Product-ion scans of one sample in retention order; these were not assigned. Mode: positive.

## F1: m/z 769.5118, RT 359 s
269.1526; 23.9
270.1529; 4.5
396.2513; 100.0
397.2520; 25.2
398.2553; 5.8
769.5035; 6.3

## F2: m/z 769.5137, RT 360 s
269.1503; 19.6
270.1565; 4.7
396.2515; 100.0
397.2542; 31.8
398.2581; 5.6
769.5164; 4.2

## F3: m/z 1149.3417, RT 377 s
462.2542; 4.2
478.2340; 11.9
479.2609; 100.0
480.2641; 29.2
481.2678; 6.8
691.0672; 5.3
693.0681; 7.4

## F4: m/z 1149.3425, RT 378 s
341.2057; 7.3
342.2081; 4.2
461.2507; 17.1
462.2528; 4.7
478.2305; 9.5
479.2613; 100.0
480.2650; 38.8
481.2642; 8.5
691.0742; 6.5

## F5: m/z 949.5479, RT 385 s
341.2067; 6.5
379.1693; 4.8
461.2516; 7.4
462.2538; 4.7
475.2645; 9.6
479.2617; 100.0
480.2642; 26.7
481.2688; 8.6
493.2769; 55.1
494.2799; 18.1
495.2838; 6.3

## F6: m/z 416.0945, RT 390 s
131.0500; 6.0
160.0755; 82.5
173.0895; 5.9
184.0747; 10.3
184.1067; 5.9
188.1053; 13.8
214.0852; 8.1
215.0953; 9.9
215.1253; 9.7
216.1011; 12.4
225.1142; 6.1
228.1020; 12.8
290.1118; 6.8
324.0947; 24.0
325.0925; 8.4
326.0881; 15.9
327.0861; 6.8
380.1192; 86.4
381.1205; 30.5
382.1156; 73.2
383.1214; 23.8
416.0967; 100.0

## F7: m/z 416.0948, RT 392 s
148.0746; 9.3
160.0757; 78.0
161.0806; 10.1
162.0966; 8.0
174.0857; 8.2
186.0905; 5.4
188.1085; 8.9
201.1176; 9.2
210.0912; 5.1
214.0853; 9.0
215.0955; 7.9
216.1012; 11.6
228.1014; 11.9
253.1482; 7.2
288.1193; 5.5
324.0940; 24.1
324.6815; 5.2
325.0891; 11.2
326.0864; 9.7
380.1159; 90.3
381.1208; 18.8
382.1133; 65.2
383.1202; 6.8
384.1014; 6.5
416.0938; 100.0

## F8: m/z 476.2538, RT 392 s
143.0322; 10.9
221.1891; 29.5
222.1940; 4.7
240.0608; 8.3
253.0699; 5.8
315.2273; 5.0
327.1066; 5.7
341.2093; 100.0
342.2106; 8.6
359.2196; 4.9
379.1743; 19.1
439.2694; 34.8
440.2715; 9.2
461.2528; 53.1
462.2556; 6.6

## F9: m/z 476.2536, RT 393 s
123.0791; 4.2
143.0311; 9.7
221.1901; 29.2
240.0584; 5.4
341.2087; 100.0
342.2129; 8.2
379.1727; 17.1
439.2684; 14.3
461.2515; 56.7
462.2539; 5.2

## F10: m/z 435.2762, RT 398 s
95.0850; 4.6
107.0843; 4.0
109.0667; 4.9
123.0805; 13.7
137.0960; 6.7
137.1312; 4.0
139.0720; 6.0
161.0954; 4.3
175.1126; 4.4
179.1078; 4.1
179.1401; 10.4
207.1726; 8.4
221.1911; 100.0
277.2152; 4.2
319.2292; 19.0

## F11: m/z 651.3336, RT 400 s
493.2693; 3.6
649.4440; 4.7
651.3348; 100.0

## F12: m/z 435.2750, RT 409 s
109.1031; 5.4
123.0794; 9.4
139.0782; 8.4
161.0941; 7.9
179.1436; 7.4
221.1135; 7.0
221.1906; 100.0
319.2260; 19.8
433.2543; 7.9

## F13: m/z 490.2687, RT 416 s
157.0473; 21.1
221.1905; 17.4
254.0756; 7.7
341.1195; 4.2
341.2098; 100.0
342.2114; 7.3
393.1893; 17.3
453.2845; 9.8
475.2677; 47.5
476.2705; 7.3

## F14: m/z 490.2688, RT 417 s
123.0802; 4.3
157.0479; 24.3
221.1907; 19.2
254.0762; 6.8
267.0845; 4.2
333.2426; 4.0
341.1214; 4.5
341.2100; 100.0
342.2142; 10.2
393.1891; 19.9
453.2849; 8.7
475.2682; 60.6
476.2707; 6.0

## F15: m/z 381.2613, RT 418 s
323.1986; 22.1
333.1782; 4.8
381.2620; 100.0

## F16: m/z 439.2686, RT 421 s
107.0888; 7.6
109.0687; 7.2
111.0796; 4.8
119.0832; 11.0
123.0802; 6.2
139.0717; 5.9
161.0945; 6.6
161.1285; 7.2
163.1482; 4.3
179.1490; 6.6
207.1776; 6.8
213.0744; 9.5
221.1891; 100.0
222.1948; 15.1
277.2202; 8.8
319.2284; 5.5
380.2327; 6.4
437.2159; 41.2
437.2648; 5.7
439.2698; 23.5

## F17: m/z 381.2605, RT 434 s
92.0622; 4.8
93.0680; 3.9
95.0885; 7.9
105.0704; 6.7
107.0864; 3.7
109.0993; 4.8
113.1178; 6.1
119.0843; 5.4
133.1008; 5.0
138.0942; 4.6
142.0817; 3.7
145.0997; 6.1
149.1295; 4.3
150.0901; 6.6
159.1137; 5.9
161.1310; 5.1
163.1509; 4.3
175.1462; 5.6
185.1306; 3.6
187.1502; 8.2
189.1615; 12.2
215.1447; 6.6
232.1716; 8.1
233.1541; 5.9
269.1321; 3.6
286.1573; 7.1
288.1572; 4.7
298.1601; 3.8
301.1727; 5.6
326.2485; 10.4
327.2472; 3.6
381.2607; 100.0

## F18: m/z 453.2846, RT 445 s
109.0640; 6.6
139.0778; 4.2
207.1752; 7.9
219.1742; 5.2
221.1903; 100.0
222.1935; 13.9
319.2259; 14.9
320.2335; 4.9
451.2300; 4.3
453.2861; 17.2

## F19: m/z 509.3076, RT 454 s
181.1185; 5.5
235.2071; 6.2
341.2132; 5.5
355.2242; 17.3
489.2878; 9.8
507.2941; 40.2
509.3091; 100.0

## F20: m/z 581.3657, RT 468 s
172.0910; 6.2
455.2209; 6.8
509.2987; 4.9
579.3419; 4.8
581.3651; 100.0

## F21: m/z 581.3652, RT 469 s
207.0998; 7.0
329.1625; 3.5
455.2184; 4.9
579.3527; 6.9
581.3635; 100.0

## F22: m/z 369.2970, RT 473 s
268.2605; 4.7
329.2495; 5.4
367.2466; 11.1
369.2976; 100.0

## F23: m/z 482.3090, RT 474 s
126.0348; 7.0
166.0689; 7.0
210.0983; 4.5
221.1929; 8.0
254.0994; 7.0
278.1592; 7.2
292.1696; 9.3
315.1981; 4.6
334.1824; 15.8
335.1818; 6.5
482.3080; 100.0

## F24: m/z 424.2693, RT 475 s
114.0555; 17.5
166.0854; 30.6
167.0960; 4.8
224.0916; 100.0
225.0974; 7.6
242.1007; 4.9
424.2654; 12.2

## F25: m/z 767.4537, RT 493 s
376.3263; 3.2
495.2534; 3.8
767.4564; 100.0

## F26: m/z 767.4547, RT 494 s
375.2149; 2.9
376.2464; 3.0
376.3124; 7.7
381.2590; 5.9
495.2545; 4.1
642.3259; 4.8
695.4050; 3.1
696.3938; 3.7
767.4566; 100.0

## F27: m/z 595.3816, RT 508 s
177.1121; 1.8
255.1170; 3.7
455.2249; 2.2
469.2367; 6.9
509.3089; 4.8
593.3643; 2.4
595.3823; 100.0

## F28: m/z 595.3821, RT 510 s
323.1807; 3.1
469.2422; 5.1
509.3101; 4.9
595.3824; 100.0

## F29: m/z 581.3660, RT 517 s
509.3241; 7.1
579.3435; 7.4
581.3649; 100.0

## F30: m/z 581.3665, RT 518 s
255.1190; 3.7
495.2946; 4.1
579.3499; 3.8
581.3676; 100.0

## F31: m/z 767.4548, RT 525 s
328.2592; 8.0
381.2585; 8.0
441.2105; 8.7
765.4635; 5.2
767.4511; 100.0

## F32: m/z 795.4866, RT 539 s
669.3382; 2.1
795.4878; 100.0

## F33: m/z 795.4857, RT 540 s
111.0436; 1.2
129.0515; 2.0
406.3260; 1.1
430.2678; 1.4
455.2281; 1.3
469.2487; 0.8
495.2921; 1.8
524.2932; 1.0
577.3671; 1.5
669.3434; 1.5
709.4073; 0.9
795.4874; 100.0

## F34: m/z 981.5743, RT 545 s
129.0558; 4.1
201.1143; 3.9
301.2085; 5.2
981.5778; 100.0

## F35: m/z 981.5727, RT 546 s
201.1143; 4.0
981.5742; 100.0

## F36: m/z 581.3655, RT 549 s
165.0514; 7.0
455.2364; 7.2
581.3652; 100.0

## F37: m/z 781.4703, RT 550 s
259.1671; 2.7
781.4692; 100.0

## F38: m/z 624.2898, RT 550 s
172.0953; 9.7
381.2673; 8.8
477.2293; 9.2
486.2019; 9.5
487.2187; 18.8
499.2178; 13.3
503.2424; 15.4
505.2264; 11.4
508.2704; 11.8
535.2665; 18.8
540.0023; 9.6
545.2595; 29.3
546.2689; 19.2
565.2827; 11.2
573.2419; 21.4
574.2617; 12.1
605.2715; 12.8
622.0284; 60.9
624.2914; 100.0

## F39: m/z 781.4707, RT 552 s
495.2839; 4.5
781.4689; 100.0

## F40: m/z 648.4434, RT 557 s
200.1608; 4.6
201.1681; 5.1
648.4457; 100.0

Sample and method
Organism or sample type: Cyanobacteria
MS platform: maXis
Study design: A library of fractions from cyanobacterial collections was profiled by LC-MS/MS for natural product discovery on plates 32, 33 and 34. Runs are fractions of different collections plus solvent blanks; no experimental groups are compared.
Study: Cyanobacteria Plate 32 33 34
